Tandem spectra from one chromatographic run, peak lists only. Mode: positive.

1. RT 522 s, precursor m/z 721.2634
125.0977:16 151.0766:16 154.1269:17 156.9659:18 269.2505:16 275.1266:20 281.0890:47 282.1048:19 297.0901:17 298.0889:16 302.0493:16 307.3006:17 357.2794:16 413.1671:17 443.1734:17 467.2636:18 501.2009:18 507.3315:42 514.9247:18 523.3344:17 575.3425:16 577.6692:17 586.4300:21 591.2632:18 609.2745:100 609.3331:22 610.2773:32 610.3346:24 611.2740:17 611.4241:17 633.2141:18 705.5113:19 708.9773:19 718.4178:18 719.0954:16 719.5208:24

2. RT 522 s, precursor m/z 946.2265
193.0870:46 218.1229:39 253.1604:41 369.0873:41 389.2211:56 395.2029:43 431.2372:52 432.0103:41 442.3361:39 470.1714:39 563.2695:41 601.2477:40 616.2701:49 648.3547:40 655.4315:53 683.3198:66 701.3206:100 727.2960:66 728.3041:41 745.2979:59 805.4705:46 837.4740:43 845.2657:44 845.3633:54 848.3154:47 869.4027:55 884.4034:78 898.4661:43 903.3873:82 926.4380:45 928.3987:74 929.3932:49 930.4197:47 943.4531:66 943.5189:48 944.5500:53

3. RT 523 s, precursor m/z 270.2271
111.1193:100 149.1336:73 163.1456:86 193.1921:82 200.2075:76 247.2372:86 254.1364:100 268.1644:84 268.2328:84

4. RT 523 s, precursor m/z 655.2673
131.0876:6 145.0146:7 173.0091:7 176.9863:9 243.1401:9 282.0576:9 287.1330:8 287.1734:7 317.2050:7 327.6554:7 331.2315:6 337.1672:9 341.1210:8 359.1813:7 372.2132:9 401.2615:20 401.3054:9 402.2712:10 415.1797:9 457.1681:7 463.3026:100 464.3098:25 482.2422:7 507.8917:7 525.2639:11 526.2700:8 543.2668:89 543.6982:8 544.2718:36 545.2745:8 571.4783:7 619.4008:7 634.4085:9 651.4110:8 652.4236:11 652.5543:7

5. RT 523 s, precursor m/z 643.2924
108.0511:38 181.9656:39 201.1349:40 225.0447:46 262.1477:44 266.2519:38 273.1499:41 275.1246:57 278.1448:39 285.1438:42 289.1798:39 298.2435:42 311.2302:42 311.2793:45 339.1504:55 355.1893:72 373.2740:84 413.3136:75 441.3030:38 455.3123:39 483.1253:37 485.3204:70 511.3416:70 584.4320:42 594.3861:57 602.4019:56 609.4135:90 610.4109:100 611.3911:50 625.4171:70 626.4273:40 628.2968:48 629.2968:46 637.3215:38 640.4109:64 641.3980:44

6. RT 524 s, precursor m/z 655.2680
105.0730:3 175.0802:3 187.1582:3 191.0217:3 218.1258:3 248.2017:3 255.1588:3 295.0642:3 295.2009:3 301.2102:18 308.3024:3 342.2083:3 357.2305:3 380.2910:21 381.3028:7 401.2690:22 401.2966:18 402.2647:4 402.3058:10 403.2756:3 445.2888:7 458.1896:3 463.3034:90 464.3035:47 465.3098:6 466.3016:3 525.2563:10 526.2625:5 543.2684:100 543.3397:3 544.2718:29 545.2730:6 635.4215:3 640.4304:3 653.3889:3 653.4388:7

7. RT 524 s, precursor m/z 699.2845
137.1010:6 187.0902:5 191.0134:5 227.1270:5 279.0580:8 301.2111:18 314.7220:6 320.2263:6 343.2259:7 359.2491:6 363.2882:5 367.1250:6 385.2390:6 415.1796:6 421.2957:8 445.2896:34 445.7189:6 481.2296:5 489.3123:8 490.3226:10 507.3279:87 508.3350:21 509.3471:10 514.3875:6 569.2822:19 570.2847:11 587.2942:100 588.2927:25 589.3080:9 630.4032:6 650.4094:9 678.4352:6 680.5367:6 696.4612:8 697.4003:7 697.4522:5

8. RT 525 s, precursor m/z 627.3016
113.0594:18 148.1099:22 175.0783:34 175.1182:17 189.0872:24 203.0999:21 225.1292:25 257.1150:31 259.1318:65 270.2833:26 277.2097:21 301.2139:27 327.1909:22 339.2456:17 341.1713:27 355.1876:24 357.2018:39 358.3136:37 359.2572:26 360.2599:27 371.7794:21 373.2010:18 375.2143:19 429.2981:100 430.2998:58 456.3425:17 485.3279:22 511.3383:90 512.3442:52 513.3522:29 526.3246:22 595.3943:39 609.4066:33 610.4191:19 625.4008:33 625.4590:27

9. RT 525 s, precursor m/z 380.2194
122.1025:24 141.0762:35 143.0755:26 144.1056:29 150.1097:27 155.0126:28 157.1230:28 164.8172:23 166.0815:35 171.1377:32 185.1250:33 199.1476:33 210.1453:24 229.2040:35 231.2025:33 239.0896:26 251.1951:32 264.9257:25 268.0602:28 291.1899:38 295.1927:100 296.1971:17 301.2211:31 305.2010:22 313.2046:58 320.2530:24 322.0966:32 331.2083:40 334.2689:22 335.8679:22 342.2981:32 360.2532:22 377.2360:31 378.2238:49 378.2580:24 378.3344:24

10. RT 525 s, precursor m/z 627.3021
119.0481:20 127.1513:20 133.1024:18 173.1243:21 204.1231:24 253.1826:19 257.1169:100 258.1202:28 259.1310:70 264.2784:19 270.2807:20 296.1889:22 357.2056:19 359.2619:32 373.2049:25 375.2154:29 403.2849:19 429.2970:89 430.3023:59 486.3174:22 503.3228:18 511.3360:66 512.3441:68 513.3546:23 525.3145:23 552.3203:18 560.1478:19 584.4419:23 595.4034:50 596.4100:27 597.4042:30 609.4124:38 609.5365:20 610.4224:57 624.4073:25 625.4061:56

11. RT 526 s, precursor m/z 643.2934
123.0454:19 133.0633:16 161.0569:24 175.1171:20 176.0875:17 199.0770:17 203.0868:17 221.1130:16 243.1013:100 257.1238:16 274.1539:18 275.1248:45 276.1296:18 277.2297:21 301.2133:17 327.1947:20 341.1753:20 350.1508:19 359.1777:19 377.2773:20 389.2458:18 429.2990:20 443.3095:23 455.3347:20 472.2795:17 509.3638:20 513.3575:22 529.3528:55 601.4529:21 609.4080:25 611.3867:31 612.3893:28 628.3032:18 641.4066:29 641.4996:20 643.2859:20

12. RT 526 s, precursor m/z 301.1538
104.0820:13 109.1024:17 110.1023:11 111.1067:17 149.1361:19 151.0033:12 153.0666:11 163.1482:13 174.1626:17 178.1689:15 196.1823:13 215.1680:15 237.2257:32 239.2338:10 240.2426:55 245.1829:15 249.1871:14 257.2452:43 257.2993:13 258.2513:100 259.1794:14 259.2529:26 275.2545:22 276.2635:30 277.2529:11 278.8921:12 299.1504:7 299.3512:12

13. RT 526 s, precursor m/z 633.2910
98.9837:29 109.1003:23 119.0915:24 121.0638:76 125.0023:52 147.0802:67 165.0945:23 169.0262:41 169.9735:25 209.1168:35 225.0239:25 247.2108:41 265.2594:23 274.1857:24 295.1971:37 296.1959:36 301.2115:43 313.2063:95 314.2091:28 331.2141:54 395.1471:63 396.1452:39 422.1908:24 500.1593:23 521.2289:31 521.2859:100 522.2924:32 551.4282:30 552.4395:29 553.4302:39 583.3505:24 585.7847:23 593.3749:35 629.3848:24 630.4478:71 631.4460:31

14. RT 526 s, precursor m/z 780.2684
117.0785:6 124.0384:6 138.0954:6 174.1259:6 218.1544:9 237.1570:7 255.1335:6 258.1458:6 286.1831:6 287.2174:6 290.2434:6 313.2238:6 324.2249:9 350.2520:9 353.2678:6 378.2410:12 381.3068:6 390.1129:6 390.2484:8 398.1753:7 403.2857:6 414.2249:16 416.2239:7 426.1947:8 434.2263:9 460.2793:6 484.2677:6 549.2889:9 550.3627:6 694.4018:14 733.3697:7 762.4106:100 763.4061:25 764.4119:35 765.4182:14 777.9043:6

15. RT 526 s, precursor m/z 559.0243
105.0852:6 135.1140:5 197.0779:7 207.0245:4 209.0190:5 216.1000:5 225.1433:4 227.0672:4 235.1372:4 261.1950:4 293.2137:5 301.2131:100 302.2122:23 303.2156:9 307.2589:4 324.2285:5 328.3006:4 357.0803:5 362.1592:4 401.1348:4 425.2422:4 454.3943:4 460.3461:4 461.3662:4 466.9155:4 474.3054:5 492.1461:7 541.4228:4 543.3366:5 556.2366:4

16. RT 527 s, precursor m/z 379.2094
138.1023:16 144.1023:19 156.1368:18 157.1254:21 158.9765:21 166.0840:26 179.0677:19 187.1365:20 199.0324:16 201.1856:20 210.1221:27 220.1405:18 226.9741:23 236.1756:23 237.1245:26 246.2713:29 261.1885:20 275.1628:20 294.1069:17 295.0973:17 295.1950:36 301.2093:100 302.2230:39 313.2034:49 321.1472:20 324.1530:26 325.1461:24 331.2067:17 336.0464:16 336.3054:20 337.2401:17 349.2241:20 358.2693:19 359.2831:18 376.7645:16 377.2569:23

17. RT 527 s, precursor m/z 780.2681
136.1137:18 166.0829:11 167.1421:12 180.1022:11 184.1005:10 197.0974:11 218.1494:12 219.1596:10 224.0518:11 226.1205:11 235.1431:12 259.1409:10 287.2071:10 289.1674:11 297.1963:13 322.2179:10 326.1803:10 350.2495:17 352.2350:17 378.2443:28 396.2456:13 403.2732:15 414.2195:20 415.2310:13 446.2435:13 464.2696:11 486.2047:12 495.0768:10 547.2899:14 694.4002:10 731.3861:12 762.4066:100 763.4116:48 764.3966:43 765.4061:15 777.4932:11

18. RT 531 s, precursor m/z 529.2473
99.0411:14 123.0409:15 141.0950:15 173.1373:17 174.1021:15 189.0932:18 197.0615:14 207.1045:15 210.1106:16 212.1112:16 215.1065:18 226.9501:16 227.7752:16 239.1479:14 255.2383:18 257.1428:15 258.1584:16 329.1770:16 339.1979:17 429.2966:100 430.3045:35 443.3107:54 444.3198:39 451.1762:14 468.3179:16 470.2145:15 486.1915:16 497.8388:17 506.7397:14 513.3049:17 518.9056:15 521.6878:15 526.4449:39 526.7753:19 527.2926:29 527.4135:23

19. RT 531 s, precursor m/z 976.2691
199.1081:76 200.9542:76 226.9575:73 227.9554:71 256.1259:80 281.0393:68 293.2442:81 298.9105:83 300.8884:100 301.2060:68 312.1364:78 316.1568:78 320.1317:83 362.9167:71 378.1832:68 378.2490:68 378.9226:80 384.1891:70 446.3205:78 455.4126:80 499.2332:90 523.2278:71 536.3369:70 605.2599:70 646.3143:78 722.2736:70 779.3918:78 792.3270:81 846.3245:71 877.3785:73 914.4467:71 926.4136:68 934.9544:73 937.5419:73 949.3865:70 960.4555:80

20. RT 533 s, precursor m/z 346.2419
121.0668:78 122.0966:100 135.0421:57 149.0363:68 173.1320:68 211.1472:59 216.1378:65 243.7950:56 285.2444:70 306.2444:57 316.6805:75 326.2520:83 328.2281:84 329.2130:64 344.2221:65

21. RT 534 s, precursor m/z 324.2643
101.0617:19 107.0872:20 109.0985:19 121.0995:33 125.1051:40 126.0964:19 135.1184:32 143.1038:21 153.1327:26 153.1721:21 163.1452:19 164.1456:24 173.0794:21 181.1556:32 184.1712:26 199.1696:29 200.1701:20 200.2015:22 212.1920:19 213.0101:21 213.1861:20 219.2161:23 220.2129:33 226.2166:20 235.2739:22 247.2404:27 254.2470:19 260.1728:19 261.2234:19 265.2525:100 265.3041:22 266.2545:35 283.2642:49 284.2961:66 309.0535:19 322.2335:27

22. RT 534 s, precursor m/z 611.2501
88.1163:5 146.9810:11 151.9850:6 157.0653:5 163.1097:6 173.0754:7 173.1003:5 205.1017:6 217.1040:7 226.9617:6 247.2242:6 253.0428:6 294.1337:6 312.2027:7 315.1947:6 327.2258:96 327.2767:9 328.2317:49 329.2421:6 345.2376:6 355.1879:7 357.2092:6 357.2420:7 373.0998:6 419.2758:100 420.2801:32 421.2874:8 468.5411:6 499.2422:88 500.2488:27 569.9941:7 571.3156:6 572.3861:6 573.3481:6 609.3530:7 609.4062:13

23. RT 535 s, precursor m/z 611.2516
189.1287:4 236.0745:4 261.1304:3 261.1594:3 283.2651:4 293.1337:5 301.1402:3 325.3325:3 326.9891:4 327.2273:97 327.2734:7 328.2305:15 329.2292:4 340.2576:4 343.2002:4 357.2394:4 358.2466:4 413.1313:8 415.2848:4 419.2764:89 420.2784:29 421.2792:10 422.2884:4 450.0356:5 451.3450:4 452.4363:5 460.2531:4 482.2375:4 499.2440:100 500.2484:24 501.2488:9 502.2925:3 564.4266:3 571.4045:5 572.3964:7 609.4132:5

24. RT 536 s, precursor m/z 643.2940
159.0793:28 166.0806:18 175.0748:30 189.0880:20 203.1057:19 216.1173:18 224.0487:18 231.0916:29 257.1125:42 277.1400:30 301.1402:25 331.1963:20 339.2270:33 341.1817:36 355.1851:22 356.2014:20 357.1701:24 359.2542:33 429.2983:100 429.3394:24 430.3103:28 455.3068:18 474.3568:18 485.3241:32 511.3400:46 512.3355:21 580.3643:22 609.4126:49 612.3818:18 625.3980:44 632.8782:18 639.3640:18 639.4368:20 640.4136:31 641.3997:39 641.4664:23

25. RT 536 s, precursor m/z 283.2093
93.0685:18 97.0668:17 107.9745:20 111.0810:34 111.1150:33 121.1014:58 125.0936:27 135.1164:39 137.1335:25 139.1134:33 141.1225:17 143.1087:21 149.0606:17 149.1351:42 149.9413:17 153.1255:23 157.1253:31 157.1577:19 163.1487:50 164.1586:19 167.1441:43 177.1654:92 181.1561:31 185.1552:17 191.1791:29 195.1754:22 199.1743:18 200.2074:18 205.1951:26 207.2137:20 209.1899:43 223.2021:33 247.2419:100 265.2553:90 266.2542:18 281.1592:21

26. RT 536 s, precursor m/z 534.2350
119.0892:67 152.1152:60 175.9658:73 205.1276:52 251.1317:49 288.1958:56 306.2088:92 307.2053:43 311.3001:61 327.2231:48 328.2280:48 335.2405:65 339.2146:33 342.1431:55 363.1591:63 372.3050:51 373.7885:61 378.2643:61 406.2504:47 407.2558:89 409.2650:51 428.3987:49 434.3290:56 453.1942:55 507.3264:53 531.1742:61 531.2384:57 531.3930:60 531.4402:63 532.2708:48 532.3642:100 532.7115:61

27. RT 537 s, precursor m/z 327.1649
97.0963:83 111.1172:75 134.0544:85 140.0382:100 144.1127:92 167.1370:74 241.0689:74 248.2389:62 261.1307:77 265.2561:68 266.2599:64 267.2593:74 283.2586:68 284.2672:57 285.2802:87 291.2306:70 324.3287:87 325.2526:83

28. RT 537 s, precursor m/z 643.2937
105.0708:27 165.9994:29 203.1048:64 215.1095:28 217.1015:25 224.0518:26 244.2024:24 260.1509:24 270.9936:23 299.1687:35 304.2041:29 321.2074:35 322.2001:25 341.1761:26 343.2264:24 355.1948:29 359.2550:54 372.1787:31 375.1519:27 427.3105:23 429.2995:100 430.3044:42 445.2846:27 446.3333:24 481.3514:24 485.3262:45 554.3702:24 579.3662:35 580.3867:25 593.4668:24 609.4152:26 610.4212:32 611.3815:78 640.4045:38 641.3661:32 641.4110:47

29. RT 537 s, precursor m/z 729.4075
200.9430:35 254.1301:35 254.1555:39 255.1144:34 261.1274:43 280.1328:33 321.2044:37 324.1675:33 327.2342:42 343.2559:43 349.2948:50 373.2620:35 378.7020:32 389.3507:39 397.3239:33 453.2667:35 469.9256:35 499.3140:35 557.3257:32 575.2567:35 583.5137:34 594.1699:32 602.1898:43 616.8878:42 623.3392:42 637.3015:40 643.4697:33 655.3959:39 689.0189:52 715.1418:41 725.4160:35 726.2042:46 726.4202:27 727.4565:100 727.5154:41 727.6716:35

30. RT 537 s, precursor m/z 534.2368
125.0554:46 127.0391:54 224.2008:60 243.9475:41 265.0973:47 267.1683:39 277.2098:41 285.0800:56 288.2062:70 294.1309:40 306.2026:39 311.0337:51 315.1035:40 329.1663:55 359.2379:55 406.2556:54 440.3046:38 448.3323:40 459.3575:62 463.2123:38 465.3345:51 490.1264:42 493.3120:46 509.2424:43 531.2953:34 531.3505:74 531.5154:45 532.3876:100

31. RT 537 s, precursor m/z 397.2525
147.1164:51 165.0727:48 180.9739:57 193.0456:56 199.0717:65 252.1894:48 255.2415:59 265.0779:48 269.1820:64 293.2273:47 297.2102:56 299.2719:53 314.1753:64 319.2603:52 323.1938:47 327.2289:76 327.2846:63 328.2251:45 335.3028:53 336.2398:48 340.2176:52 341.2423:64 345.7265:48 348.1838:48 348.7707:63 354.1759:53 355.1802:52 357.1592:53 357.1930:67 365.3126:53 394.2581:67 395.2013:100 395.2303:99

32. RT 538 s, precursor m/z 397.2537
243.1929:33 253.1098:33 255.1335:30 271.1509:36 279.0649:42 296.2882:30 303.1882:53 323.2296:31 327.2266:100 328.2320:92 329.2422:34 339.2190:32 353.2517:38 363.3264:42 392.3365:30 394.2103:26 395.3156:34 395.3692:33

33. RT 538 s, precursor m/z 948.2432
158.9666:13 167.0754:12 315.2249:13 320.8694:12 327.2307:25 329.1447:15 406.8338:13 443.2491:15 481.2511:13 536.9181:12 552.3671:12 576.1967:14 655.2637:13 673.2634:12 673.3000:13 702.3177:12 717.3094:13 717.8211:13 729.3267:18 730.2988:17 747.3245:100 747.4278:17 748.3251:42 749.3226:16 749.3743:19 750.3304:17 813.2772:17 848.3407:13 877.3887:13 887.4287:12 919.4144:18 931.4060:14 932.4099:25 933.3921:12 944.6130:15 946.4873:13

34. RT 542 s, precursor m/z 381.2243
109.0998:100 111.1169:77 149.1308:59 156.9824:67 159.1242:64 159.9636:61 167.1083:70 185.1272:62 189.1611:59 197.1304:56 226.9585:74 231.2079:64 243.9363:82 246.2988:70 247.2066:65 280.6951:64 286.0677:95 287.2839:83 295.1957:68 297.2676:65 301.2501:58 321.1464:64 337.1809:85 339.1421:65 340.1872:76 341.1862:85 341.2119:73 345.6960:58 354.2685:73 358.1817:71 361.1515:58 364.7793:79 369.1933:58 378.2818:85 378.9643:59 379.3269:88

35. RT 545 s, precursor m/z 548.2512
95.0872:33 107.0523:33 115.0398:29 121.0668:38 136.9914:33 209.0965:30 225.1879:26 240.1705:26 249.1021:29 276.9446:29 292.1891:99 295.1109:29 306.9761:29 307.0921:100 308.0982:60 386.3487:35 390.9382:26 406.2510:40 425.3995:34 425.8862:28 433.2296:49 434.2424:41 468.3522:26 471.3800:27 481.2548:27 481.3161:26 487.3020:26 491.3602:29 519.3724:31 520.3206:27 531.4357:33 537.8031:27 545.3643:99 545.4612:30 545.7552:34 546.3113:32

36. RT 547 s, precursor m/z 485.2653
101.0591:72 133.0907:66 157.0829:62 173.1371:92 183.0083:49 188.1011:61 226.9559:46 255.1713:51 261.2333:47 265.1456:58 269.1393:51 281.9438:75 304.2564:63 329.1840:66 342.2424:53 353.2811:71 383.1543:49 390.1712:51 410.9977:53 419.3698:51 443.2650:64 468.3735:53 483.2210:54 483.2767:100 483.3674:55

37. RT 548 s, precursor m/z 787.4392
165.1620:27 226.9513:100 236.1662:32 261.1427:28 313.2712:31 324.1958:27 354.1980:26 379.9223:28 415.1839:36 422.2393:32 428.2451:30 430.9208:63 437.1949:40 447.9008:80 455.2754:86 461.2240:27 485.3601:27 513.8456:26 514.8881:40 566.8806:27 583.8857:27 603.8847:26 647.4525:33 650.8599:32 657.3210:37 723.4896:38 769.3857:28 772.3865:35 784.5363:37 785.0955:32 785.4148:26 785.5236:56

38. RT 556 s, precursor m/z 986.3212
120.0684:10 144.1007:13 179.1129:10 265.9661:12 299.0653:10 331.2307:14 339.1612:11 354.2132:10 362.9356:13 395.9388:11 425.1311:10 530.2668:10 567.2399:10 579.1895:10 584.4896:10 617.2928:11 623.1153:14 629.4343:10 629.4892:11 632.3130:11 651.2603:100 652.2689:21 653.2671:47 654.2703:15 668.2858:10 703.7522:11 719.8851:10 728.7048:10 817.3160:12 931.5928:11 950.5219:30 951.5406:19 952.5509:14 969.5280:14 971.4744:11 984.5861:13

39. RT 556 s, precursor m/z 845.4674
107.0915:76 143.1397:61 167.1009:63 215.0744:98 226.9471:93 243.0717:64 305.9173:66 331.2778:100 384.2047:87 389.1935:58 399.0013:77 415.1917:69 430.9066:60 434.2670:64 441.2820:71 443.1063:85 455.2809:61 471.3585:63 481.2987:66 481.3860:60 490.2251:61 508.3759:60 566.9067:58 572.4251:68 590.3151:82 652.3479:74 660.4228:63 671.3233:60 701.2208:77 774.3394:68 822.9859:64 828.4616:66 831.4844:77 842.5313:60 842.5774:66 843.5237:69

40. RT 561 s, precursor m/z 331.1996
117.0750:16 119.0857:33 131.0856:32 133.0969:22 135.1168:34 143.0875:23 145.1011:30 147.1200:20 149.0961:22 149.1344:27 150.1414:16 159.1523:16 161.0955:22 161.1331:38 162.1333:20 163.1087:24 173.1310:20 175.1471:35 187.1473:21 189.1640:16 201.1617:23 203.1398:21 203.1801:22 204.0749:16 212.1549:17 223.1707:25 243.2127:29 247.1752:16 249.1854:19 257.1914:34 257.2292:25 267.2123:44 268.2144:22 275.1970:21 285.2205:100 313.2607:17

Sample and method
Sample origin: Cyanobacteria
MS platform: maXis
Preparation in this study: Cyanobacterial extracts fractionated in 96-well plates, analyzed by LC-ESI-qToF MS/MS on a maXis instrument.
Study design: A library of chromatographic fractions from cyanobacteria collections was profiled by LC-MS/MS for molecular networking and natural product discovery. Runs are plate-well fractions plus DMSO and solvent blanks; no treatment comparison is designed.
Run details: method: LC-ESI-qToF MS/MS, maXis
Study: Cyanobacteria
